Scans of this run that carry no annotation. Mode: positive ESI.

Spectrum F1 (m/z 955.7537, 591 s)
strong (>30%): 885.7131 955.7604
medium (5-30%): 209.1230 226.9567 273.1618 299.1974 301.2080 327.2079 328.2278 341.1420 341.2108 375.2457 381.1888 381.2616 407.2424 447.3479 473.3636 599.5070 629.4628 631.4918 657.4819 673.5227 699.4758 755.5236 797.6229 816.6868 867.5986 867.6964 886.6221 886.7010 886.7349 887.6671 887.7183 952.6891 953.6603 953.7369

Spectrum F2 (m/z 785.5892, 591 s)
strong (>30%): 785.5961
medium (5-30%): 124.0876 127.1223 184.0833 186.0697 191.0671 211.2274 226.9538 252.1558 297.2035 301.2169 302.2078 319.2264 325.1995 326.2141 465.3517 489.3577 490.3408 529.3267 529.3590 531.3018 531.3734 613.4156 613.4645 614.4831 647.4935 782.4897 783.5833

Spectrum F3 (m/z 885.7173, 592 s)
strong (>30%): 885.7161
medium (5-30%): 335.2203 337.2282 377.2649 571.4716 629.4699 630.4727 643.5015 644.5042 713.5732 755.5860 769.5958 770.5910 783.6089 784.6204 785.6254 797.6265 798.6341 799.6132 867.6975 883.6987
weak (<5%): 281.1384 349.2341 447.3182 505.3517 630.4365 631.4806 671.5251 727.5899 741.5813 743.5795 797.5394 868.6625 868.7183 869.7219 882.7288

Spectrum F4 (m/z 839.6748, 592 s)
strong (>30%): 839.6758
medium (5-30%): 263.1643 291.1924 292.1956 317.2129 319.2293 583.4318 585.3810 585.4460 586.4601
weak (<5%): 226.9505 293.2146 303.2240 320.2285 321.2337 430.9042 523.4842 546.3862 547.4861 549.4514 557.4222 558.4162 559.4277 571.4439 584.4444 587.4559 588.4761 611.4395 611.4937 612.4713 613.4706 615.4661 699.5131 701.6272 835.6127 837.6273

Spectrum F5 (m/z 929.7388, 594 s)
strong (>30%): 929.7396
medium (5-30%): 226.9623 274.1868 301.2129 321.2065 341.2000 349.1497 353.2280 369.2124 381.2649 519.3619 604.4445 647.4774 673.4565 673.5137 675.4767 675.5230 729.5674 743.5853 757.6125 758.5898 803.6299 826.6248 859.6038 859.6915 860.6885 861.7048 865.6926 912.7272 925.6819 925.7364 926.6760 926.7296 927.5828 927.7166
weak (<5%): 771.5901

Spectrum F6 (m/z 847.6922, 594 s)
strong (>30%): 845.6503 845.7137 847.6888
medium (5-30%): 161.1479 173.0971 211.2161 241.0934 267.1097 267.1388 297.1650 298.1265 323.2178 325.2346 326.2392 353.2875 557.3965 563.3950 575.4099 589.4808 590.4346 591.3806 591.4490 592.4413 592.4863 617.4824 619.4957 702.5349 713.5161 743.5269 843.6078 843.7111 844.5186 844.6348 844.6780 845.5027 845.5605

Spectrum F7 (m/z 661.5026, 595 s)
strong (>30%): 523.4705 661.4976
medium (5-30%): 99.0499 139.0156 211.2042 212.2095 239.2353 339.2080 405.2438 406.2641 411.3011 433.2568 433.2964 434.2952 495.2100 495.2422 523.4243 524.4176 524.4580 525.4673 545.4555 546.4529 659.4755 659.5502 659.5981
weak (<5%): 207.1067 262.2561 291.1920 392.9016 439.1620 590.4761 659.2786

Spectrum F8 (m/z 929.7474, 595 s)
strong (>30%): 381.2595 859.6951 860.6902 925.7230 926.7660 927.6774 927.7396
medium (5-30%): 226.9513 251.1202 301.2010 335.2273 353.2112 375.2496 377.2279 379.2302 459.3390 549.4965 647.4629 648.4825 659.4731 661.5017 673.5144 676.5103 688.4732 715.5497 743.5431 743.5829 792.6198 827.6644 829.6196 839.6078 842.7043 861.6564 861.7106 865.6907 926.7120

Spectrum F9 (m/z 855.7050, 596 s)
strong (>30%): 853.6833 855.7098
medium (5-30%): 95.0871 109.1040 187.1578 227.0880 293.2097 307.1868 319.1902 319.2274 321.2439 337.2177 449.2827 519.3589 545.4473 573.4520 585.4894 589.3930 599.4539 600.4188 602.4697 603.4681 614.4484 627.4519 687.5522 729.5290 743.5842 744.5858 757.5968 771.5804 771.6260 841.6703 842.6921 851.5887 852.6277 853.5970

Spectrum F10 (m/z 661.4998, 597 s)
strong (>30%): 661.4985
medium (5-30%): 99.0502 139.0406 211.2038 383.2766 405.2537 411.3055 433.2872 523.4672 524.4738 545.4528 659.5489
weak (<5%): 109.1081 137.1421 216.9223 239.2401 252.9656 291.1992 376.9528 383.1400 383.2141 384.2858 392.8922 406.2505 434.2943 523.3458 523.3966 524.4465 543.4051 545.3959 546.4198 547.4655 551.3307 593.2756 658.5742 659.5071

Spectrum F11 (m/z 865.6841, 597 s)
strong (>30%): 865.6932
medium (5-30%): 158.9691 226.9521 291.1932 292.1901 317.2024 319.2203 583.4288 585.4409 611.4464 613.4841 661.4968 861.5966 861.7227 862.6768 862.7292 863.5874 863.6764
weak (<5%): 152.1646 283.1467 293.1990 317.1140 319.1258 321.2457 337.2309 351.2144 575.4791 584.4127 589.4747 597.4964 605.4222 612.4656 731.5522 745.5930 753.5145 860.9734

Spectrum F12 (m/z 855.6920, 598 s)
strong (>30%): 853.6840 855.7027
medium (5-30%): 123.1235 216.9251 225.1045 291.1957 319.2186 321.2466 377.2710 561.4117 571.4370 573.3896 599.4647 601.4792 602.5045 603.4470 617.4498 645.5025 672.4880 729.5486 743.5699 757.5678 771.6395 789.5729 841.6191 841.7012 852.5901
weak (<5%): 293.2048 307.2362 349.2079 363.2495 447.3513 545.4332 625.4871 687.4791 853.5587

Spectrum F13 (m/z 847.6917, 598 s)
strong (>30%): 845.6700 847.6967
medium (5-30%): 184.0764 189.1666 193.2041 209.0141 211.2049 212.2159 226.9557 241.1064 268.1314 269.1238 310.2314 325.1883 325.2275 351.2373 353.2634 354.2580 549.4910 589.4775 591.4382 592.4244 617.4505 619.4852 701.4976 713.5248 714.5539 715.5278 715.5934 777.5815 843.6029 843.6827 844.5988 844.6788 845.5167 845.6148

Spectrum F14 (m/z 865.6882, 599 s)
strong (>30%): 865.6918
medium (5-30%): 109.1047 158.9671 291.1956 317.2111 319.2281 583.4301 589.4777 611.4667 613.4238 613.4739 614.4778 620.4722 799.6096 861.6246 861.6899 862.6020 862.6309 862.7128 863.6122
weak (<5%): 204.2597 226.9563 292.2012 293.2162 295.2175 317.1461 318.1880 585.3994 585.4425 586.4423 609.4418 612.4339 612.4741 637.4835 647.5171 731.5893

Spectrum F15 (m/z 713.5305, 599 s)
strong (>30%): 713.5320
medium (5-30%): 97.1075 146.9873 237.2240 325.2129 409.2902 431.2578 433.2990 437.3281 459.3127 460.3019 461.3197 521.4487 528.4767 575.4483 575.5105 597.4870 598.4796 652.4581
weak (<5%): 95.0900 137.1157 139.0353 165.1606 195.1042 223.2332 247.2509 265.2133 265.2504 266.2563 410.2996 411.2757 432.2657 577.4863 577.5294 578.4845 653.4536

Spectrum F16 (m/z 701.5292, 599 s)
strong (>30%): 701.5327
medium (5-30%): 107.0906 158.9685 167.0526 184.0794 224.1741 226.9512 239.2329 263.1721 297.1891 368.9878 395.2619 419.2560 445.2860 447.3036 473.3047 549.4980 550.4927 569.2565 571.4665 573.4747 597.4611 698.6073 699.5095 699.6152

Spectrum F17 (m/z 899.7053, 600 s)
strong (>30%): 829.6760 897.7053
medium (5-30%): 158.9720 216.9249 226.9522 241.1027 323.2425 325.2377 349.2031 349.2398 351.2137 351.2520 353.2627 449.2394 489.3863 613.4393 615.4404 616.4717 617.4250 617.4712 617.5101 618.4496 618.4902 619.4308 628.2746 641.4700 645.4406 645.5067 646.4651 646.5125 809.6126 829.6404 830.7022 895.7125 896.7051 897.4722

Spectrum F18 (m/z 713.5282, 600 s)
strong (>30%): 713.5334
medium (5-30%): 179.0710 195.0940 237.2265 409.2511 409.2890 431.2717 433.2873 437.3257 439.3291 457.2893 459.2677 459.3162 461.3268 487.3443 521.4514 529.4954 575.4909 576.5076 597.4780 653.4716 711.5308
weak (<5%): 95.0566 139.0491 237.2041 247.2148 301.2033 393.3011 432.2638 487.3057 488.3370 549.4930 577.4759 598.4880 652.4279 652.4639

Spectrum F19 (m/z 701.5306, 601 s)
strong (>30%): 701.5305
medium (5-30%): 135.1279 153.0538 158.9618 181.0891 219.2046 226.9252 226.9528 293.2223 419.2702 423.3069 425.3244 445.2868 447.3130 473.3129 474.3255 549.4498 550.4814 569.4395 571.4666 699.4235 699.4863 699.6117
weak (<5%): 211.2109 237.2306 361.3478 395.2722 451.1985 473.1987 501.4395 571.3669 698.3582

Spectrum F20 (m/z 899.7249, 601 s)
strong (>30%): 897.7173 899.7226
medium (5-30%): 321.2017 323.1907 325.2115 353.2665 449.2893 617.4477 643.4617 645.4952 647.4217 829.6764 841.6905 895.7128 896.6094 896.7120 897.5593 897.6068
weak (<5%): 226.9522 269.1462 320.2605 326.2258 349.1959 381.2505 435.2007 617.3614 641.4788 642.4607 646.4924 765.5549 771.4981 774.5895 830.5565 830.6943 854.6196 895.6412

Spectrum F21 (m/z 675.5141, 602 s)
strong (>30%): 675.5159
medium (5-30%): 153.0581 184.0772 397.3015 419.2237 419.2678 425.3120 447.2803 523.4691 524.4762 545.4547 673.4854 673.5949
weak (<5%): 111.1112 137.1373 165.0498 167.0294 193.2060 239.2377 347.0181 420.2923 421.2777 448.2183 448.2962 603.5164 672.6285

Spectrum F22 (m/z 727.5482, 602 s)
strong (>30%): 685.4349 727.5493
medium (5-30%): 95.0882 153.0620 423.2930 427.2944 446.2926 473.2980 473.3262 474.3267 479.2267 576.4991 597.4608 661.5168 685.2476 685.3210 686.2972 686.4254 687.4435 725.6082
weak (<5%): 183.0030 233.0681 419.3340 443.2768 449.3398 473.0695 594.2949

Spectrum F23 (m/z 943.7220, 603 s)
strong (>30%): 365.2181 940.7712 941.7440
medium (5-30%): 158.9666 161.0975 207.0950 283.1531 291.1681 295.1205 309.1617 349.2101 367.2452 373.2271 395.2405 513.3533 517.3193 659.4241 661.4949 685.5225 687.5018 689.5032 799.6730 854.6560 855.6354 857.6061 872.6808 873.6674 873.7143 875.6792 879.6963 885.7489 886.7189 939.6840 939.7775 940.5500 940.7042

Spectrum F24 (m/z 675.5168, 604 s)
strong (>30%): 675.5198
medium (5-30%): 113.0669 153.0579 184.0792 200.9546 211.2091 397.2969 419.2784 420.2714 425.3190 426.3280 447.3029 448.3015 523.4693 524.4608 545.4664 546.4289 673.4922 673.6199
weak (<5%): 226.9566 239.2340 327.2276 398.2836 421.2610 671.6035 673.5484

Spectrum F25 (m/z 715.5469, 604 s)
strong (>30%): 713.5327 715.5470
medium (5-30%): 184.0735 195.1011 239.2361 433.2854 437.3071 461.3206 462.3215 465.3448 487.3417 521.4591 522.4426 543.4356 545.4440 575.4977 576.4963 577.5182 713.3537 713.4066 713.4780
weak (<5%): 95.0938 121.1043 123.1254 211.2092 226.8506 237.2107 325.2141 349.1959 410.2964 460.3044 462.2877 488.3197 543.3625 544.4280 597.4794

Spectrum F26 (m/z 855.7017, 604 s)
strong (>30%): 853.6849 855.7007
medium (5-30%): 137.1372 291.2015 293.2186 305.2202 307.2245 319.2046 319.2292 320.2288 321.2352 322.2313 447.3537 449.2920 535.4775 563.4887 571.4294 573.3557 576.5014 585.4637 599.4217 599.4666 601.4165 601.4769 603.4578 613.4641 714.5509 719.5482 729.5090 729.5620 743.5881 757.5997 771.6002 787.5610 852.6647 853.5629

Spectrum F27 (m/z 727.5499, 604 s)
strong (>30%): 685.4370 727.5532
medium (5-30%): 109.1042 153.0566 187.1000 216.9265 309.1305 325.2114 383.2820 423.3149 445.2520 445.2869 473.3013 575.4465 575.4981 576.4736 576.5015 577.5117 597.4771 685.3403 686.2526 686.3628 686.4366
weak (<5%): 347.1914 446.2969 725.5897

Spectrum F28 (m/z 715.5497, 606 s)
strong (>30%): 715.5513
medium (5-30%): 173.1202 195.0940 439.3297 461.3206 487.3379 521.4641 576.5122 577.4780 713.5211
weak (<5%): 109.1121 167.0651 211.2077 237.2334 239.2335 265.1996 310.1549 433.2787 439.2743 440.3324 459.3202 460.2792 462.3327 465.3605 488.3599 489.3684 521.3891 529.4919 543.3027 543.3945 543.4594 549.4871 571.4434 597.4928 630.6100 713.6157

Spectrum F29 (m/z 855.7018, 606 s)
strong (>30%): 853.6927 855.7023
medium (5-30%): 265.1796 267.1265 291.1919 292.1877 307.2252 319.2231 321.2373 337.2293 461.3516 523.4720 573.4141 573.4579 587.4070 599.4596 603.4641 617.4742 631.4559 631.4996 643.4721 701.5346 715.5364 729.5267 729.5674 730.5594 743.5991 757.6131 786.5608
weak (<5%): 563.4847 613.4624 716.5673 771.5372 771.6097 787.6138 852.6841

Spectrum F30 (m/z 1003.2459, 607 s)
strong (>30%): 1003.2469
medium (5-30%): 223.0653 225.0459 299.0621 355.0693 356.0659 359.0182 371.0912 372.1011 373.0937
weak (<5%): 168.0560 224.0647 226.9556 285.0182 298.0779 300.0506 300.0707 303.0222 357.0621 360.0153 360.9986 361.0281 374.0886 429.0796 430.0893 431.0849 432.0769 445.1223 447.1208 799.6439 865.6937 866.6832 867.6937 931.6899 999.7372 1000.7775

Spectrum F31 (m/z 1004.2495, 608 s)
strong (>30%): 1004.2516
medium (5-30%): 355.0670 356.0717 357.0661 359.0284 371.0999 372.0999
weak (<5%): 167.0634 223.0626 225.0421 226.0467 297.0926 299.0590 300.0720 301.0493 358.0785 360.0317 360.9988 361.0348 373.0890 417.0254 429.0867 430.1006 431.0845 432.0854 447.1266 865.6833 865.7278 867.7084 869.6939 939.7327 999.7544 1000.7639 1001.7581

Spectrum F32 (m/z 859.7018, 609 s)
strong (>30%): 771.6140 856.6920 857.6600 857.7033 859.7034
medium (5-30%): 181.0533 208.1029 221.1144 309.2094 351.2416 377.2650 419.3083 447.3359 449.2908 545.4424 599.4734 603.4663 617.4705 687.5471 701.5537 715.5695 727.5532 729.5312 729.5764 730.5698 732.5835 743.5696 744.5593 745.5950 757.5675 757.6008 772.6282 841.6906 842.7010 855.6013 855.6892

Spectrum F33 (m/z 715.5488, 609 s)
strong (>30%): 715.5458
medium (5-30%): 167.0749 195.0967 411.2943 433.2795 439.3394 459.2779 459.3084 461.3219 487.3380 549.5052 713.5354
weak (<5%): 97.0955 99.0780 109.1090 149.1356 149.1615 175.1252 285.2399 325.2112 377.2511 437.3304 438.3266 462.3299 463.3310 465.3524 549.3787 571.3999 571.4632 575.4821 575.5153 576.5191 649.6435 713.6057

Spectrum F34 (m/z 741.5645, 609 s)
strong (>30%): 741.5652
medium (5-30%): 167.0744 175.0475 195.1049 196.1027 225.1288 319.2244 323.8825 459.3013 465.3251 465.3571 466.3723 487.3100 487.3483 488.3430 489.3304 569.4316 571.4506 575.5087 597.4788 603.5064 675.5054 676.4678 739.4788 739.5333 739.6083

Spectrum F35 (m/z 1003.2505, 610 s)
strong (>30%): 1003.2508
medium (5-30%): 223.0747 226.9521 299.0629 300.0669 301.0636 355.0668 356.0672 357.0717 371.0998 373.0672 373.0946 429.0865 865.6439 999.7820 1001.7314
weak (<5%): 167.0615 239.0316 285.0104 359.0179 360.0203 372.0748 374.0949 415.0369 430.0754 431.0594 431.0997 503.3209 503.3702 799.6201 867.6739 868.7014 999.7063 1000.7436 1000.8006 1001.6523

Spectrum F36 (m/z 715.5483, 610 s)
strong (>30%): 715.5462
medium (5-30%): 109.1086 153.0576 167.0678 219.2119 433.2958 437.3315 439.3198 459.3107 461.3294 462.3221 487.3399 549.4578 549.4828 571.4717 597.4421 713.4628 713.5304
weak (<5%): 139.0447 237.2270 249.1394 281.1505 411.3227 438.3126 465.3563 529.4694 543.4408 575.5037 577.5047 646.5527 713.6415

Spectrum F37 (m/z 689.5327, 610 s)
strong (>30%): 689.5339
medium (5-30%): 123.1210 167.0650 184.0760 335.2488 411.3101 433.2383 433.2619 433.2924 434.2974 439.3353 461.3217 462.3256 523.4805 524.4733 545.4531 686.3735 686.4381 687.3866 687.5267
weak (<5%): 95.0739 111.1145 121.0572 135.1256 226.9571 251.2569 301.1416 433.1752 517.4395 523.4088 546.4577 549.4734 571.4723 685.9963 687.6395

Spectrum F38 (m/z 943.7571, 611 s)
strong (>30%): 941.7285 943.7539
medium (5-30%): 195.0981 226.9583 321.2069 337.2237 365.2309 367.2408 495.4115 658.5107 659.4355 659.4936 662.4710 685.4270 729.5665 741.5187 873.6669 885.7370 939.6417 939.7772 940.7024 940.7748 941.6487
weak (<5%): 307.1643 311.1510 366.2349 449.3589 505.2415 531.3475 543.3979 577.4984 589.3796 662.5181 688.4944 742.5120 813.6086

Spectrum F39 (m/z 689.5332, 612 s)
strong (>30%): 689.5326
medium (5-30%): 167.0683 184.0773 411.3174 433.2832 439.3528 461.3171 462.3209 523.4777 524.4669 545.4130 545.4551 686.4097 686.4525 687.4427 687.5369
weak (<5%): 109.0990 147.0957 158.9681 211.2114 239.1807 239.2431 361.0078 365.0849 411.2602 439.3129 523.3663 546.4728 549.4905 550.4846 618.4769 686.2163 686.6050 687.3370 687.3804 687.6337

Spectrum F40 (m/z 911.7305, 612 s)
strong (>30%): 909.7195 911.7388
medium (5-30%): 109.1035 319.2288 333.2048 335.2305 336.2240 337.2377 365.2303 473.3225 473.3496 631.4379 631.4937 657.5021 659.4482 659.4828 669.4901 711.5146 781.5885 782.5747 782.6260 795.6343 796.5995 809.6202 810.6221 823.6359 824.6540 839.6687 841.6451 842.6976 843.6717 893.6844 893.7328 895.7344 909.5818
weak (<5%): 485.3658

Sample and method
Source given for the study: animalia
Acquired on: maXis
Preparation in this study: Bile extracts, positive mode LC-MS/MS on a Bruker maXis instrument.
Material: bile
Method: positive mode LC-MS/MS, maXis
Title: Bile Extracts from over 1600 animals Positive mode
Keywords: Bile Acids, Animals, Bile Salts
MassIVE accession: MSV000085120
